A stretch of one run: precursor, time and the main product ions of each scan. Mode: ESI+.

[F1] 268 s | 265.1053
+ ≤ 8 %: m/z 156.947 221.890
++ 8–33 %: m/z 212.189
+++ > 33 %: m/z 265.106

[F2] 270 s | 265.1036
+ ≤ 8 %: m/z 83.083 96.079 128.902 130.049 136.932 193.082 202.853 216.973 224.001 241.089
+++ > 33 %: m/z 265.105

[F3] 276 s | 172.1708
++ 8–33 %: m/z 147.944
+++ > 33 %: m/z 172.172

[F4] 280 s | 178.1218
++ 8–33 %: m/z 91.052 152.967 154.940
+++ > 33 %: m/z 119.050

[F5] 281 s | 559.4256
++ 8–33 %: m/z 131.069 237.061 309.231 339.183 406.993 459.312
+++ > 33 %: m/z 99.081 99.930 117.092 118.089 136.072 176.138 222.041 292.234 367.270 393.214 447.188 456.454 516.988 541.380 542.406 559.426

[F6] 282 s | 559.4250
++ 8–33 %: m/z 103.974 130.067 141.101 141.125 143.087 220.136 226.179 264.036 363.865 409.133 441.365
+++ > 33 %: m/z 117.092 167.094 175.134 188.105 233.172 291.215 526.269 541.392 542.393 542.938 543.407

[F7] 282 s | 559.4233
++ 8–33 %: m/z 77.060 119.082 176.133 201.015 233.163 243.006 257.192 313.866 369.000 488.347 518.998 552.452 557.818
+++ > 33 %: m/z 117.088 175.138 210.104 277.078 291.220 315.026 541.397 542.398 557.292

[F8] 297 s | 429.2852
+ ≤ 8 %: m/z 132.998 145.053 165.092 193.157 225.002 263.184 269.195 275.041 280.000 285.152 295.146 308.907 323.189 329.174 333.282 364.155 382.328 403.158 405.172
++ 8–33 %: m/z 293.215 295.009
+++ > 33 %: m/z 429.281

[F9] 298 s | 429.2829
+ ≤ 8 %: m/z 109.065 111.044 145.052 187.001 235.172 280.155 319.045 325.183 331.143 343.187 351.132 363.245 367.063 390.166 413.235 422.188
++ 8–33 %: m/z 119.086 211.043 267.197 369.853 427.314
+++ > 33 %: m/z 429.284

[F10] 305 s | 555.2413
+ ≤ 8 %: m/z 117.072 123.955 174.072 207.037 233.036 329.935 373.199 433.225 435.251 494.287 496.250
++ 8–33 %: m/z 131.089 145.102 173.136 174.138 375.186 435.196 493.242 495.216 507.279
+++ > 33 %: m/z 553.266 555.247

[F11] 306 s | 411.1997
+ ≤ 8 %: m/z 112.040 128.966 150.141 155.104 241.083 241.156 291.155 291.185 291.212 309.164 340.234 349.196 350.171 351.138 378.161 407.109 407.135
++ 8–33 %: m/z 93.071 149.134 351.176 409.220
+++ > 33 %: m/z 411.202

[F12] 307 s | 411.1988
+ ≤ 8 %: m/z 79.055 144.092 291.133 291.152 390.977 391.072
++ 8–33 %: m/z 94.074 139.004 147.117 149.135 193.075 225.057 231.140 235.093 244.090 277.014 306.044 335.120 349.204 351.179 409.220
+++ > 33 %: m/z 411.203

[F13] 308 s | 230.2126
+ ≤ 8 %: m/z 81.070 165.089 183.136 184.205 186.070 196.076 212.268 213.079
++ 8–33 %: m/z 202.214 203.221 212.196
+++ > 33 %: m/z 230.214

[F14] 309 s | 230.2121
+ ≤ 8 %: m/z 105.032 131.972 161.129 165.093 167.092 191.107 212.208 214.209
++ 8–33 %: m/z 202.217
+++ > 33 %: m/z 230.213

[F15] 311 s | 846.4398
+ ≤ 8 %: m/z 120.091 286.927 313.139 397.291 414.721 475.211 615.064 654.403 689.175 781.083 798.310
++ 8–33 %: m/z 135.079 147.063 416.224 432.241 433.235 438.202 500.099 651.998
+++ > 33 %: m/z 119.084 415.210 437.196

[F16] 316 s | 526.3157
+ ≤ 8 %: m/z 147.123 149.136 199.149 201.166 209.132 215.173 227.184 229.161 293.225 310.257 356.259 357.139 375.278 463.139 524.296
++ 8–33 %: m/z 145.102 309.260 337.254 355.258 373.278 374.271
+++ > 33 %: m/z 526.320

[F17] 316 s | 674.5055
++ 8–33 %: m/z 117.078 131.071 142.943 147.116 169.107 193.074 199.148 233.172 345.140 357.253 389.078 416.181 441.006 557.220 585.153 587.922 613.994 621.420 657.468
+++ > 33 %: m/z 117.092 360.157 674.513

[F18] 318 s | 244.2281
++ 8–33 %: m/z 85.101 181.156 227.089
+++ > 33 %: m/z 109.102 123.116 183.177 199.138 202.178 202.210 226.198 226.217 227.182 227.200 228.195 233.046 242.292

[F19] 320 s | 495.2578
++ 8–33 %: m/z 119.085 133.100 134.105 176.148 177.155 195.094 257.050 287.167 295.230 375.210 377.203 396.172 415.238 435.235 437.169 437.214 438.264 446.156 459.240 475.399 493.241
+++ > 33 %: m/z 495.252

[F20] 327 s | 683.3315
+ ≤ 8 %: m/z 188.105 197.135 241.993 254.155 337.153 358.155 359.147 379.981 442.205 681.387 681.448
++ 8–33 %: m/z 119.085 162.997 182.035 252.993 371.127 623.300 637.667 680.341 683.323
+++ > 33 %: m/z 357.147 371.167

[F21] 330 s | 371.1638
+ ≤ 8 %: m/z 119.086 196.918 198.189 222.092 226.940 229.923 297.105 317.178 351.245
++ 8–33 %: m/z 95.091 329.209 347.799 355.273
+++ > 33 %: m/z 371.162

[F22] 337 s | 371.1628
+ ≤ 8 %: m/z 95.085 167.137 249.066 268.264 327.178 369.184
++ 8–33 %: m/z 82.072 133.067 139.076 161.057 189.165 203.138 284.139 310.193 329.208 369.238
+++ > 33 %: m/z 371.164

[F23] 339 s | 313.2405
+ ≤ 8 %: m/z 108.077 151.077 165.116 167.149 181.103 259.207 297.237 311.215
++ 8–33 %: m/z 97.102 123.042 279.236
+++ > 33 %: m/z 313.238

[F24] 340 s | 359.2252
+ ≤ 8 %: m/z 135.116 241.142 297.087 340.237 359.229
++ 8–33 %: m/z 93.071 129.067 133.103 177.161 205.162 356.935
+++ > 33 %: m/z 357.262

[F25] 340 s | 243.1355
++ 8–33 %: m/z 85.102 200.184 206.202
+++ > 33 %: m/z 243.139

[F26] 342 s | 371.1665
+ ≤ 8 %: m/z 133.030 177.114 326.980 333.191 345.154
++ 8–33 %: m/z 115.958 135.118 155.105 180.110 268.192 329.748 346.204 354.337
+++ > 33 %: m/z 371.163

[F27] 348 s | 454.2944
+ ≤ 8 %: m/z 170.120 315.233
++ 8–33 %: m/z 97.103 133.103 145.100 195.099 229.198 282.286 313.243 314.247 339.112 339.145 402.466 411.257 447.177 448.207 450.182 451.221
+++ > 33 %: m/z 313.277 314.281 393.248 436.277

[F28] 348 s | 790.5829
++ 8–33 %: m/z 117.095 159.137 175.097 201.162 206.922 223.156 415.019 466.353 467.183 623.005 626.409 670.031 724.350 725.337 744.009 773.554 781.930
+++ > 33 %: m/z 117.075 385.186 626.368 759.426 790.577

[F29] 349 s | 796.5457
+ ≤ 8 %: m/z 85.068 133.087 220.907 234.967 284.160 329.235 371.162 391.238 409.182 427.040 437.241 437.290 442.173 614.344 629.981 681.069 735.359 749.035 792.567 793.500 793.598
+++ > 33 %: m/z 796.551

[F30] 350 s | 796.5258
+++ > 33 %: m/z 201.164 209.120 238.134 258.998 265.948 271.082 291.204 297.197 371.187 374.234 440.226 467.252 527.135 660.189 682.003 690.967 703.402 737.518 738.829 747.201 792.578 794.864

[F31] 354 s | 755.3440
++ 8–33 %: m/z 117.071 157.108 158.114 197.128 239.094 257.147 271.205 377.007 439.241 451.242 483.351 513.277 515.265 575.301 634.321 694.344 695.317 753.053 753.374 753.421
+++ > 33 %: m/z 253.195 755.346

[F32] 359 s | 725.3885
+ ≤ 8 %: m/z 126.091 242.199 358.170 387.186 407.204 687.250
++ 8–33 %: m/z 145.079 177.112 184.111 189.095 224.157 228.279 295.121 351.969 386.182 475.152 603.315 625.710 668.294 721.490 722.414
+++ > 33 %: m/z 385.179

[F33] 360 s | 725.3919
+ ≤ 8 %: m/z 187.791 190.044 229.159 257.015 371.237 384.220 723.480
++ 8–33 %: m/z 132.091 133.972 161.097 327.192 385.121 385.311 386.179 485.297 579.197 703.430 718.286 721.453 721.496 722.477
+++ > 33 %: m/z 385.175

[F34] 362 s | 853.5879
++ 8–33 %: m/z 119.084 144.080 170.080 237.137 245.121 277.192 308.962 309.189 328.160 369.160 382.150 385.166 462.192 509.279 553.280 672.443 793.356 795.560 849.383 850.499 851.446
+++ > 33 %: m/z 853.591

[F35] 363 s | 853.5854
+ ≤ 8 %: m/z 165.111 180.102 248.066 302.147 303.299 331.238 393.244 417.245 573.285 614.261 614.353 655.329 706.358 741.010 750.456 793.321 794.363 808.019 827.519 850.648 851.667
+++ > 33 %: m/z 853.576

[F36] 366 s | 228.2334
+ ≤ 8 %: m/z 81.069 102.952 211.128
++ 8–33 %: m/z 116.109
+++ > 33 %: m/z 228.233

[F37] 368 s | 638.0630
++ 8–33 %: m/z 85.103 117.094 124.080 131.071 144.079 146.094 188.102 210.118 221.135 276.157 291.239 309.191 407.198 451.231 495.257 632.382 636.079 636.406
+++ > 33 %: m/z 89.060 133.088 177.114 638.058

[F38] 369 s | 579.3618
++ 8–33 %: m/z 102.070 127.150 144.078 155.099 210.117 221.138 232.136 247.206 276.155 311.703 355.231 451.231 577.366 577.706
+++ > 33 %: m/z 85.103 89.060 133.087 166.089 177.113 188.104 291.230 579.356

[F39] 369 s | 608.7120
++ 8–33 %: m/z 85.101 166.093 221.140 229.197 232.128 247.204 257.816 276.156 287.161 311.205 333.221 407.198 495.262 539.286 602.709 603.027 607.058
+++ > 33 %: m/z 89.061 133.085 177.113 291.236 608.707

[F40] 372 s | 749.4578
+ ≤ 8 %: m/z 85.104 87.045 144.077 165.092 178.113 265.168 451.227 495.256 551.305 706.897 738.459 745.486 746.002
++ 8–33 %: m/z 89.060 133.087 177.112 221.139 247.208 291.228
+++ > 33 %: m/z 746.969 747.473 749.449

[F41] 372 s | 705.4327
+ ≤ 8 %: m/z 87.047 102.068 124.083 144.075 155.099 166.092 188.104 221.138 247.206 265.166 291.235 335.255 495.258 694.428 694.930
++ 8–33 %: m/z 89.061 121.064 133.087 177.112 703.447
+++ > 33 %: m/z 702.946 705.423

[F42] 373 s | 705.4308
+ ≤ 8 %: m/z 85.102 87.045 121.064 131.070 165.091 177.114 243.149 247.204 265.165 287.181 335.266 407.200 694.429 694.935 695.434
++ 8–33 %: m/z 89.060 133.087 221.140 291.233
+++ > 33 %: m/z 702.946 703.449 705.423

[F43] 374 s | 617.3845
++ 8–33 %: m/z 227.925 243.944 285.952
+++ > 33 %: m/z 89.060 133.087 245.938 246.920 247.934 269.937 287.946 289.942 290.926 331.954 351.962 393.976 413.979 475.993 477.987 540.007 558.016 614.891 615.395

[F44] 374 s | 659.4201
++ 8–33 %: m/z 121.068 147.083 175.095 177.113 199.129 221.137 247.206 265.170 276.161 291.232 333.212 375.197 407.204 587.341 650.411 650.911 656.941 657.453
+++ > 33 %: m/z 89.060 133.086 656.443 659.422

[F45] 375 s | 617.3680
++ 8–33 %: m/z 89.060 133.086 177.115 243.942 245.937 246.922 247.933 248.917 267.944 269.938 287.949 289.941 331.955 393.969 413.977 455.988 475.994 477.991 614.896 615.395
+++ > 33 %: m/z 540.009 617.372

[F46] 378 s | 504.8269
++ 8–33 %: m/z 127.146 130.085 182.093 196.106 311.182 381.228 491.175
+++ > 33 %: m/z 87.042 89.056 133.086 175.100 186.119 188.101 200.133 247.204 291.232 292.153 431.260 433.751 444.758 451.222 503.309

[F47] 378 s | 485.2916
+ ≤ 8 %: m/z 85.103 93.068 122.064 129.983 167.135 177.105 188.106 209.116 221.138 239.148 318.256 411.243 415.257
++ 8–33 %: m/z 89.061 121.065 127.151 133.091 165.087 247.208 311.203 483.324
+++ > 33 %: m/z 485.296

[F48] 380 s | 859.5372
+ ≤ 8 %: m/z 108.140 121.067 131.001 133.090 188.103 233.133 235.152 242.169 247.208 303.131 325.280 439.285 606.383 672.114 773.435 793.476 843.505 854.588 855.584 856.450 856.772
+++ > 33 %: m/z 859.537

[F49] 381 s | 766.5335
+ ≤ 8 %: m/z 236.141 240.138 407.299 639.756 740.916 763.968
++ 8–33 %: m/z 87.045 89.059 131.071 147.078 177.106 215.106 235.133 247.208 261.220 291.238 331.176 739.145 749.513 763.503
+++ > 33 %: m/z 133.085 766.537

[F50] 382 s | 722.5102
++ 8–33 %: m/z 89.058 133.090 177.117 191.026 247.204 291.233 292.242 343.265 391.271 451.256 483.314 485.287 490.252 545.299 605.335 629.052 666.349 719.385 719.479 720.386
+++ > 33 %: m/z 665.351 722.505

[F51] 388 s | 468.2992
+ ≤ 8 %: m/z 95.083
++ 8–33 %: m/z 89.061 112.124 121.106 144.077 163.081 166.094 173.081 199.093 232.129 263.149 283.176 373.208 373.717 395.657 441.806 465.246 465.288 466.271 466.303
+++ > 33 %: m/z 177.113 468.298

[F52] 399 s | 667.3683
+ ≤ 8 %: m/z 133.103 283.234
++ 8–33 %: m/z 89.061 427.281 428.284 443.297 451.229 487.300 506.841 547.328 549.333 605.313 605.357 607.337 608.342 642.457 663.461 664.271 664.369 664.467 665.390
+++ > 33 %: m/z 667.369

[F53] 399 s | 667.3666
+ ≤ 8 %: m/z 133.086 177.111 212.129 285.268 425.267 560.018 570.843 582.325 605.364 664.374 665.475
++ 8–33 %: m/z 219.130 427.278 441.732 487.317 547.320 607.341 664.408 664.474 665.348 665.387
+++ > 33 %: m/z 667.369

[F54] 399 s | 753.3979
+ ≤ 8 %: m/z 165.128 173.092 242.279 276.149 457.348 508.207 513.331 571.384 631.309 633.353 655.346 735.469 749.415 750.957 751.327
++ 8–33 %: m/z 173.138 302.214 693.370 694.397 751.412
+++ > 33 %: m/z 751.514 753.394

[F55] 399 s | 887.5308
+++ > 33 %: m/z 149.134 193.115 214.009 221.139 279.215 287.064 314.204 330.208 474.051 609.348 641.361 643.438 682.319 723.252 782.974 840.447 846.042 870.989 873.495 883.573 884.573 885.511

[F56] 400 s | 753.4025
+ ≤ 8 %: m/z 89.063 135.119 182.104 189.167 191.021 322.038 362.945 631.352 640.226 693.441
++ 8–33 %: m/z 175.148 216.098 453.301 513.325 573.342 691.389 693.378 750.416 750.577 751.415 751.513
+++ > 33 %: m/z 753.408

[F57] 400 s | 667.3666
++ 8–33 %: m/z 87.045 93.075 97.100 119.087 249.181 265.165 291.254 367.267 425.313 427.283 545.349 547.307 548.327 603.996 605.386 607.349 661.218 663.484 664.469 665.398 665.463
+++ > 33 %: m/z 667.363

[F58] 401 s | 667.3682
++ 8–33 %: m/z 106.076 133.090 189.154 242.112 284.096 323.207 378.070 426.318 427.284 482.268 485.348 487.311 488.315 605.369 606.340 607.346 608.374 642.703 663.467 665.443
+++ > 33 %: m/z 665.380 667.367

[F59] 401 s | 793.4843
+ ≤ 8 %: m/z 307.230 313.249 397.220 402.287 761.851
++ 8–33 %: m/z 87.049 105.071 133.083 145.089 146.093 255.974 301.051 305.254 733.476 740.430 747.460 748.482 761.406 789.544 790.468 791.662
+++ > 33 %: m/z 793.488

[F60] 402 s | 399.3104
+ ≤ 8 %: m/z 80.947 117.960 142.954 184.893 211.910 281.132 292.244 295.781 296.322 299.155 379.308 397.314
+++ > 33 %: m/z 399.307

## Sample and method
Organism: Homo sapiens
Acquired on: maXis impact HD
This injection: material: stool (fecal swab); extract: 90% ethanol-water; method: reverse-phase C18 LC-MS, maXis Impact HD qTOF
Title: American Gut Phase 1 - Metabolomics
MassIVE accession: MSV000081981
